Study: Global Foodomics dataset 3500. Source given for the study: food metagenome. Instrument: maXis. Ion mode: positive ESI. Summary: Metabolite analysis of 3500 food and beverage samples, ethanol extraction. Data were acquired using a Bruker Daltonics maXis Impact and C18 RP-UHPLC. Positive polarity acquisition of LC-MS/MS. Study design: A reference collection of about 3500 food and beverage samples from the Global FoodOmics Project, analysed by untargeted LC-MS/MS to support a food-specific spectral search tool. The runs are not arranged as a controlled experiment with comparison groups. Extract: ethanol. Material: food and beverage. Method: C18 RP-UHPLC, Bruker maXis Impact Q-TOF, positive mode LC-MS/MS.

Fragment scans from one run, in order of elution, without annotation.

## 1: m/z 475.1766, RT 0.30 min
strong (>30%): 133.0583 130.0852
medium (5-30%): 265.0891 263.0707 235.0779 148.0588 134.0427 130.0476 116.0342
weak (<5%): 131.0862 102.0536 74.0232

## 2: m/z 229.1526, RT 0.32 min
strong (>30%): 229.1527 142.0845
medium (5-30%): 143.0870 114.0892 114.0537 96.0796 70.0649
weak (<5%): 170.0770 124.0742 116.0691 98.0591

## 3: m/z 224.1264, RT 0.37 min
strong (>30%): 123.0423 119.0475
medium (5-30%): 165.0527 147.0423 124.0456 95.0481 91.0532
weak (<5%): 148.0457 137.0579 121.0627 120.0508 103.0524

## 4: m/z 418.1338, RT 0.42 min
strong (>30%): 152.0687 108.0792
medium (5-30%): 418.1325 400.1223 374.1412 356.1322 332.1313 170.0799 153.0722 136.0740 134.0591 124.0741 106.0629
weak (<5%): 401.1278 314.1239 194.0802 137.0781 135.0614 127.0364 123.0666 109.0828 109.0274

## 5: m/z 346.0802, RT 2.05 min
strong (>30%): 147.0420
medium (5-30%): 257.0330 239.0224 237.0279 221.0130 219.0201 187.0357 185.0374 166.0573 165.0527 148.0448 128.9873 119.0479 98.9727 91.0538
weak (<5%): 255.0405

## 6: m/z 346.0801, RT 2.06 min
strong (>30%): 147.0418
medium (5-30%): 257.0298 239.0199 237.0244 201.0045 187.0366 185.0414 165.0525 148.0454 128.9869 119.0459 98.9754
weak (<5%): 221.0070 219.0162 170.9972 85.0270

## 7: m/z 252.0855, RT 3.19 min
strong (>30%): 146.0579 120.0793
medium (5-30%): 206.0797 188.0679 128.0462 121.0809 118.0631 103.0521
weak (<5%): 192.0624 147.0582 87.0086

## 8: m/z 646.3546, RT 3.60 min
strong (>30%): 646.3581 484.3025 184.0711
medium (5-30%): 485.3056 104.1055
weak (<5%): 486.3073 467.2963 466.2895 185.0762 124.9990 86.0960

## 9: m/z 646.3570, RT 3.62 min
strong (>30%): 646.3561 484.3020 184.0714
medium (5-30%): 485.3049 466.2927 185.0746 104.1052
weak (<5%): 644.3359 124.9970

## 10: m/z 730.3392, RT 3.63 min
strong (>30%): 730.3447 184.0713 104.1056
medium (5-30%): 644.3486 482.2892 185.0755

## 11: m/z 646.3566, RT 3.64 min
strong (>30%): 646.3551 484.3010 184.0714
medium (5-30%): 485.3026 466.2870 185.0746 104.1058
weak (<5%): 644.0143 105.1082 86.0954

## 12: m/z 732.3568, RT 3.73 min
strong (>30%): 732.3591 184.0713
medium (5-30%): 484.3013 104.1052
weak (<5%): 646.3630 485.3006 466.2928 185.0818

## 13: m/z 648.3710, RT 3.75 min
strong (>30%): 648.3710 486.3155 184.0709
medium (5-30%): 487.3185 310.1196 185.0734 104.1054

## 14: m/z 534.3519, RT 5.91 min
strong (>30%): 534.3494
medium (5-30%): 489.3519 488.3452 432.3157 156.0747 110.0693
weak (<5%): 532.3240 490.3501 433.3204 386.3136

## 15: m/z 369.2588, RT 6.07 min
strong (>30%): 369.2583
medium (5-30%): 263.1267 210.2180
weak (<5%): 211.2215

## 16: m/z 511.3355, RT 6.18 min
strong (>30%): 351.2623
medium (5-30%): 352.2641 305.2554 292.2234 262.2507 246.2211 217.1917 135.1156 121.0961
weak (<5%): 334.2335 307.2719 306.2422 248.2309 236.2322 236.1593 219.2104 164.1445 154.0818 154.0509 149.1313 137.1303 134.0935 133.0572 126.0524 109.0987 87.0539

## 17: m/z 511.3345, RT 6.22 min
strong (>30%): 351.2624
medium (5-30%): 352.2648 306.2419 292.2247 246.2176
weak (<5%): 353.2692 334.2344 307.2753 305.2607 288.2281 262.2467 248.2301 236.2396 219.2076 154.0513 137.1319 135.1147 123.1131 121.0986 87.0533

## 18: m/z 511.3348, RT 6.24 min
strong (>30%): 351.2621
medium (5-30%): 353.2665 352.2623 306.2401 305.2598 292.2218 246.2204 135.1181
weak (<5%): 334.2407 307.2746 262.2474 248.2332 154.0444 121.0988 87.0557 81.0679

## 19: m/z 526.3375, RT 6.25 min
strong (>30%): 366.2619 365.2781
medium (5-30%): 367.2643 320.2567 319.2723 219.2076 168.0643 142.0475 135.1145 130.0469 121.0987 114.0530 81.0693
weak (<5%): 368.2659 348.2515 220.2168 150.1343 149.1313 137.1320 136.1149 131.0539 123.1141 109.0992 107.0837 101.0687 84.0427 79.0521

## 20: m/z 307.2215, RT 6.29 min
strong (>30%): 307.2216
medium (5-30%): 283.1555 266.1473 265.1428 247.1342 180.1071 171.0993 162.0937 156.0914 147.0902 116.9835 115.0015 98.9740 95.0849
weak (<5%): 284.1593

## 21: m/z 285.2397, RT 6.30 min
strong (>30%): 109.0995 107.0842 95.0841 93.0685 81.0690
medium (5-30%): 149.1287 147.1133 135.1147 133.0991 123.1157 121.0990 119.0826 105.0685 91.0531 83.0865 79.0531 67.0533
weak (<5%): 125.0932 119.0590 111.0799 110.1028 108.0886 106.0733 105.0425 97.0622 96.0854 82.0728

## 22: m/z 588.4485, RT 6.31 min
strong (>30%): 307.2215 304.2130
medium (5-30%): 308.2242 304.7147 180.1064 171.1021
weak (<5%): 305.2163 295.2073

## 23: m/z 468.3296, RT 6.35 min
strong (>30%): 308.2552
medium (5-30%): 310.2704 309.2585 264.2659 262.2500
weak (<5%): 263.2535 121.0997 95.0845

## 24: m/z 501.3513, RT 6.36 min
strong (>30%): 342.2611
medium (5-30%): 343.2644 324.2504 296.2546 278.2451 142.0466 130.0467
weak (<5%): 344.2543 341.2803 325.2545 297.2559 212.2333 114.0529

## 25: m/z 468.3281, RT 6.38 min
strong (>30%): 308.2553
medium (5-30%): 309.2581 262.2485 136.0588
weak (<5%): 412.3030 263.2532 135.1139

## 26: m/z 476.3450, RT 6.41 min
strong (>30%): 476.3449 430.3381
medium (5-30%): 432.3521 431.3418 415.3291 412.3389 314.2640 304.2644 156.0739 136.0618 110.0694
weak (<5%): 473.3268 433.3600 121.0633

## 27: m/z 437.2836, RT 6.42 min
strong (>30%): 437.2849
medium (5-30%): 435.2695 377.2618 335.2541
weak (<5%): 336.2631 333.2356 307.1790 280.2628

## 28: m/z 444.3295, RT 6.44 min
strong (>30%): 284.2556 238.2502
medium (5-30%): 285.2591 239.2540
weak (<5%): 286.2605

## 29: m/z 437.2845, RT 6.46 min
strong (>30%): 437.2842
medium (5-30%): 435.2671 377.2595 336.2849 335.2505
weak (<5%): 375.2470 359.2554 290.2773

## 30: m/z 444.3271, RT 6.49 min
strong (>30%): 284.2546 238.2501
medium (5-30%): 285.2578 239.2535 224.2345
weak (<5%): 286.2619

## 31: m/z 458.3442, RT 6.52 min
strong (>30%): 298.2710
medium (5-30%): 299.2731 280.2594 212.2343 98.0560
weak (<5%): 458.3420 300.2791 281.2628

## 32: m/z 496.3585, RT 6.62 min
strong (>30%): 336.2862 290.2803
medium (5-30%): 337.2884 291.2838
weak (<5%): 435.2638 338.2945

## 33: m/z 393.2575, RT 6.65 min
strong (>30%): 264.1661 153.0496
medium (5-30%): 305.1658 296.1552 265.1696 223.1265 209.1111 172.0324 167.0644 154.0544 140.0403 97.0253
weak (<5%): 393.2569 263.1577 235.1299 233.1438 210.1156 195.0958 168.0701 146.0814 135.0789 98.0302

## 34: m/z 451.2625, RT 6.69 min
strong (>30%): 363.1745 195.0603
medium (5-30%): 449.2481 364.1758 321.1621 295.1474 214.0422 182.0518 175.0667 165.0493 122.0312 116.0321
weak (<5%): 433.2473 389.2278 365.1874 350.3029 305.1676 304.2945 296.1508 261.1411 209.0740 196.0626 193.1191 139.0329 129.0633 125.0189 123.0376 109.0216

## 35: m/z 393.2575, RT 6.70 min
strong (>30%): 305.1681
medium (5-30%): 393.2565 306.1705 277.1752 265.1376 153.0485
weak (<5%): 391.2435 375.2498 266.1389 253.1403 245.1425 167.0619 151.1149 140.0418

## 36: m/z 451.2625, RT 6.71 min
strong (>30%): 363.1735 321.1658 195.0595 182.0512
medium (5-30%): 451.2641 449.2479 433.2475 389.2228 364.1786 295.1474 261.1401 223.0922 214.0406 209.0760 196.0612 193.1174 175.0688 165.0494 139.0336 125.0176 122.0338 116.0309 109.0240
weak (<5%): 305.1699 296.1594 266.1468 265.1439 158.0440

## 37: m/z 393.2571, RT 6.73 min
strong (>30%): 265.1369
medium (5-30%): 393.2562 266.1417 153.0503
weak (<5%): 305.1700 267.1420 253.1391 205.1173 140.0415 97.0234

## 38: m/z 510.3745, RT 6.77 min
strong (>30%): 350.3011
medium (5-30%): 425.2169 365.1963 351.3046 346.7232 346.2233 323.1841 307.1536 305.2983 304.2959 95.0834
weak (<5%): 366.2001 352.3089 348.2832 347.1853 325.1606 316.2103 305.1724 192.1055 171.1024 136.0565 134.9914 121.0969 98.9725 86.0931 79.0529

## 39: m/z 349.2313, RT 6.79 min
strong (>30%): 349.2303
medium (5-30%): 325.1672 309.1661 305.1740 134.9952 116.9826 98.9731 95.0833
weak (<5%): 323.1815 171.1009 91.0532

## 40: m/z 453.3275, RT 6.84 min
strong (>30%): 175.0679 129.0634 116.0315
medium (5-30%): 195.0609 176.0690 158.0421 130.0453 112.0361
weak (<5%): 450.2445 390.2288 303.2689 157.0547 133.0579 130.0664 117.0383 105.0659 95.0831 88.0359

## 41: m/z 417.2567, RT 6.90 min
strong (>30%): 417.2567
medium (5-30%): 358.2472 357.2354 315.2261
weak (<5%): 349.2320 125.0175

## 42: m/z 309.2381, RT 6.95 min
strong (>30%): 109.0986 107.0830 95.0835 93.0679 81.0686 79.0530
medium (5-30%): 149.1288 147.1132 135.1139 133.0979 123.1145 121.0982 119.0830 105.0673 96.0870 91.0524 67.0538
weak (<5%): 249.2161 110.1028 108.0868 105.0417 97.0627 94.0717 92.0561 83.0841 82.0716 80.0568 69.0689

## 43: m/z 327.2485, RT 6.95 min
strong (>30%): 121.0984 109.0986 107.0831 95.0835 93.0680 81.0685 79.0530
medium (5-30%): 249.2165 149.1288 147.1131 135.1134 133.0979 123.1141 119.0825 105.0676 96.0868 91.0523 67.0536
weak (<5%): 161.1293 110.1019 108.0865 105.0425 103.0368 97.0625 94.0713 83.0837 82.0715 80.0570

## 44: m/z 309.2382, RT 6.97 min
strong (>30%): 109.0986 107.0830 95.0836 93.0682 81.0684 79.0530
medium (5-30%): 149.1289 135.1134 133.0979 123.1140 121.0979 119.0821 105.0675 97.0625 96.0867 91.0520 81.0322 67.0538
weak (<5%): 249.2171 147.1141 110.1025 108.0868 105.0422 94.0715 83.0847 82.0719 69.0693 68.0560

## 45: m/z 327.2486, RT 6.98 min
strong (>30%): 121.0986 109.0988 107.0831 95.0836 93.0674 81.0685 79.0530
medium (5-30%): 285.1686 267.1596 181.1134 172.1078 149.1290 147.1131 135.1131 133.0988 123.1142 119.0830 105.0670 98.9738 97.0637 96.0868 91.0526 82.0708 67.0536
weak (<5%): 249.2162 231.2056 163.1031 83.0840

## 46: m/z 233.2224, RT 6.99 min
strong (>30%): 135.1146 121.0977 107.0830 95.0832 93.0674 81.0684 79.0525
medium (5-30%): 233.2212 149.1307 137.1300 136.1188 123.1148 122.1019 109.0978 105.0682 94.0717 91.0518 67.0540
weak (<5%): 163.1424 133.0995 119.0818 105.0433 92.0551 80.0553

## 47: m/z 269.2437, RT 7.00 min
strong (>30%): 135.1132 121.0980 109.0987 107.0823 95.0838 93.0680 81.0694 79.0531
medium (5-30%): 233.2206 149.1305 123.1133 122.1020 111.0770 108.0875 105.0663 97.0973 97.0629 96.0854 87.0428 83.0840 82.0723 69.0687 67.0532

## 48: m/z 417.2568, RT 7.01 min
strong (>30%): 417.2561
medium (5-30%): 357.2359 315.2267 125.0173
weak (<5%): 285.1680 267.1643

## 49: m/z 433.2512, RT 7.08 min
strong (>30%): 345.1621
medium (5-30%): 346.1655 243.1311 221.0734
weak (<5%): 433.2490 347.1668 317.1664 305.1315 285.1417 267.1312 244.1339 222.0803 125.0181

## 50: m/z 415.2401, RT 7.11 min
strong (>30%): 415.2404 313.2093
medium (5-30%): 359.2520 314.2117
weak (<5%): 412.2673 337.2144 93.0675

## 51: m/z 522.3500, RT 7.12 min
strong (>30%): 360.2847 184.0695
medium (5-30%): 361.2895 315.2811 314.2776 267.2269 185.0729 124.9961 120.0779 86.0956
weak (<5%): 321.1734 303.1577 225.1095
